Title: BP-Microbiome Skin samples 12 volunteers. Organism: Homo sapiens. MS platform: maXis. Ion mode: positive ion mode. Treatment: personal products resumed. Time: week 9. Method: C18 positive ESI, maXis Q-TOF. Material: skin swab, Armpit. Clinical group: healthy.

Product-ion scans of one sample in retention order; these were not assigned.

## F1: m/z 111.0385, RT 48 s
98.510 100
99.528 60
79.021 54
108.537 45
99.011 15
80.380 12

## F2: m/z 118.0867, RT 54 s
118.087 100
103.053 18

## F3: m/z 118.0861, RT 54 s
118.085 100
103.019 14

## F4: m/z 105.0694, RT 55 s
105.070 100
89.067 12

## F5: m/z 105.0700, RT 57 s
105.070 100
79.051 19

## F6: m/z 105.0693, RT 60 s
105.070 100
79.051 21

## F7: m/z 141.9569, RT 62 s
111.035 100
102.030 52
113.018 40
112.934 28
79.019 26
125.094 21
136.969 16

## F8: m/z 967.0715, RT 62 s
922.012 100
923.014 56
338.057 40
369.930 40
247.924 38
535.845 36
791.000 36
706.096 31
449.949 30
545.947 30
922.971 29
591.999 29
789.991 28
342.906 27
922.359 23
579.121 22
935.670 22
760.664 21
894.106 19
568.749 18
716.940 18
500.924 17
565.851 16
808.009 14
360.935 13
608.832 13
440.245 4

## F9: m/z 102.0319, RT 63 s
88.021 100
83.052 93
91.029 93

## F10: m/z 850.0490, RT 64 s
807.994 100
500.993 48
566.992 47
315.938 45
808.995 45
397.824 44
315.087 43
727.030 43
269.133 41
710.758 39
532.867 38
470.146 37
536.996 37
722.016 35
693.188 35
695.026 35
804.825 35
256.969 34
809.999 33
146.867 32
144.984 31
554.962 29
677.963 29
556.616 27
776.071 25
646.029 24
664.362 24
107.032 22

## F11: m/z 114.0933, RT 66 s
114.092 100
103.957 38

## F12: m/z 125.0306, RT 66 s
106.960 100
107.065 100
90.017 58

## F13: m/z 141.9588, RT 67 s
123.057 100
90.529 55

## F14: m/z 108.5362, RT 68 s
84.065 100
90.948 94
81.937 73

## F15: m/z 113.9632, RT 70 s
79.056 100
97.064 57

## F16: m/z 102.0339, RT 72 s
97.028 100
88.024 70
79.015 30

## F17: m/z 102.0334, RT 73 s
88.022 100
97.029 98
85.088 67

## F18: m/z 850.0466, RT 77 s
850.044 100
807.994 95
563.970 60
543.970 47
256.953 46
757.559 46
675.980 39
583.973 34
688.814 33
715.759 33
776.996 33
594.051 32
749.004 31
808.117 31
806.992 29
362.928 29
436.944 29
603.303 29
711.235 29
809.015 27
847.938 24
644.020 21
632.920 18
743.606 18
788.336 15
427.324 13
509.026 5
622.952 5

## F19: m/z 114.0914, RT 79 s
82.535 100
85.794 20

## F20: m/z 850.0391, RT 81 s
807.999 100
850.039 60
245.934 52
271.054 51
627.978 44
434.810 40
291.936 39
693.220 39
661.118 37
361.026 36
542.844 34
319.933 33
431.951 33
563.976 33
230.929 32
391.930 32
655.976 30
777.573 28
667.780 27
777.905 27
808.071 26
777.989 25
432.951 25
821.064 25
696.175 23
690.302 18
741.190 15
434.500 9

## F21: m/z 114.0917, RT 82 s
114.093 100
97.041 29
97.066 28
95.087 27
80.033 24
95.009 23

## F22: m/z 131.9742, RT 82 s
131.975 100
113.962 69

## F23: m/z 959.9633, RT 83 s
959.971 100
831.028 58
191.083 55
798.280 41
735.901 39
765.359 38
915.086 38
868.730 36
311.046 34
653.778 34
758.993 34
541.964 28
657.841 26
670.793 25
613.329 20
724.920 20
847.302 19
761.109 17
357.901 14
404.425 5
579.265 5

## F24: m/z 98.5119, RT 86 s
96.012 100
98.509 71
76.512 61
90.044 24

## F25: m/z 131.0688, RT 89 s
113.963 100
87.004 84
88.022 72
113.063 58
89.030 50
114.099 43

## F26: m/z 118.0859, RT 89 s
118.086 100
118.060 14
116.971 14
118.037 14

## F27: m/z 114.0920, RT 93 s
114.092 100
94.062 16

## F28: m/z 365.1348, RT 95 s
306.011 100
236.915 68
212.880 66
242.071 63
277.030 58
188.075 49
349.144 48
348.042 42
300.134 41
204.968 38
239.240 37

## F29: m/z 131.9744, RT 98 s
113.969 100
114.103 90
99.009 10

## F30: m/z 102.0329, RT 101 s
97.026 100
88.024 63
79.016 35
84.960 34

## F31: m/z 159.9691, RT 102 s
141.956 100
159.968 91
131.971 69
113.963 52
97.969 50
114.090 48
117.881 48
142.083 46
141.984 45
90.944 36
117.056 34
141.052 34
135.825 5

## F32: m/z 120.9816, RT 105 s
79.014 100
118.018 95
88.022 80
84.964 26

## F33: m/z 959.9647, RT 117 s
959.967 100
497.972 39
958.012 38
957.966 35
365.136 31
860.872 31
870.353 31
525.988 28
444.816 27
545.018 26
366.832 26
450.983 25
633.875 25
696.641 24
943.488 24
694.172 22
813.012 22
836.935 22
589.018 21
861.129 21
898.141 21
261.116 20
930.448 20
451.013 19
950.486 18
348.275 6
104.981 4
366.375 4

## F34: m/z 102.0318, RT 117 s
88.022 100
97.027 92
90.529 37

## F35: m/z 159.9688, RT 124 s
113.963 100
141.960 52
118.071 49
159.967 48
97.968 47

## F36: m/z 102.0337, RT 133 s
88.022 100
79.017 61
97.533 58
99.534 53
99.488 35
76.657 23

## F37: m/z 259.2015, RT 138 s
156.137 100
132.120 46
146.045 45
163.073 43
209.118 43
239.126 39
241.113 39
139.080 38
111.076 37
240.906 36
177.058 34
195.100 30

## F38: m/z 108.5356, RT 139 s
96.008 100
87.006 88
107.013 71
97.013 68
98.952 33
99.961 26
103.049 8

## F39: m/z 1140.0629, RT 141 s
219.062 100
943.991 76
218.971 53
536.084 51
702.241 51
944.979 45
223.097 43
553.105 42
839.156 41
221.094 41
292.106 40
306.999 40
341.204 37
260.095 36
678.544 35
1047.173 34
501.149 34
546.825 34
610.998 33
708.121 33
1023.965 31
1030.240 31
828.382 29
285.985 28
560.027 28
984.999 28
220.069 27
655.263 27

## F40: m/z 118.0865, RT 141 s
118.087 100
116.964 27
116.882 19
116.990 18
117.968 13

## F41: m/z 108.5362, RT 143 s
98.512 100
97.515 37
86.008 35
89.505 30
96.400 21
90.947 17
78.705 3

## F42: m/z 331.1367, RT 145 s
331.137 100
149.061 10
206.096 7
105.035 7
170.087 6
249.212 6
229.099 6
209.112 5
243.158 5
178.827 5
289.040 5
123.121 5
312.004 5
150.059 4
291.003 4
179.000 4
273.056 4
313.272 4
307.940 4
328.822 3
131.071 3
259.023 3
295.185 2
318.299 1

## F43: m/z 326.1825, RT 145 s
217.107 100
291.144 72
203.090 49
292.144 27
173.080 27
185.037 23
247.117 17
301.044 17
111.040 16
309.218 16
205.093 16
147.062 16
167.075 15
199.096 15
129.053 15
155.071 15
143.106 14
285.925 14
139.048 13
233.179 13
125.096 12
279.079 12
289.181 10
146.934 10
289.036 10
218.108 10
282.039 10
305.031 9

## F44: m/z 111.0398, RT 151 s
97.028 100
102.035 95
87.004 73
91.942 67

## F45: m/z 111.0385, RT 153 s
99.013 100
87.002 57
88.022 36
96.010 34
82.045 32
97.025 26
108.017 26
92.945 19

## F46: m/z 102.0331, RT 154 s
99.531 100
90.527 56
97.029 52
79.017 41

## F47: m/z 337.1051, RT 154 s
337.108 100
99.124 34
111.120 32
243.127 30
147.055 29
200.882 29
335.190 27
277.067 26
235.974 22
173.168 20
319.279 20
319.172 17
313.160 12
249.985 3

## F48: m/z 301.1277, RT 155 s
193.136 100
301.127 59
111.080 56
236.090 56
85.065 50
107.086 43
165.090 42
286.117 42
133.107 40
159.089 40
267.158 39
280.030 38
142.128 35
205.122 33
205.090 32
278.943 30
202.103 28
267.132 25
249.146 17
132.011 14
285.122 10
208.119 5

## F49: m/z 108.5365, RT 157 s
98.511 100
104.302 10
98.547 6
99.687 4

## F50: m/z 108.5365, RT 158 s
98.511 100
97.513 49

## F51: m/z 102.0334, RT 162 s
97.029 100
99.530 63
88.021 38
88.524 34
91.559 31
90.529 30
94.203 4
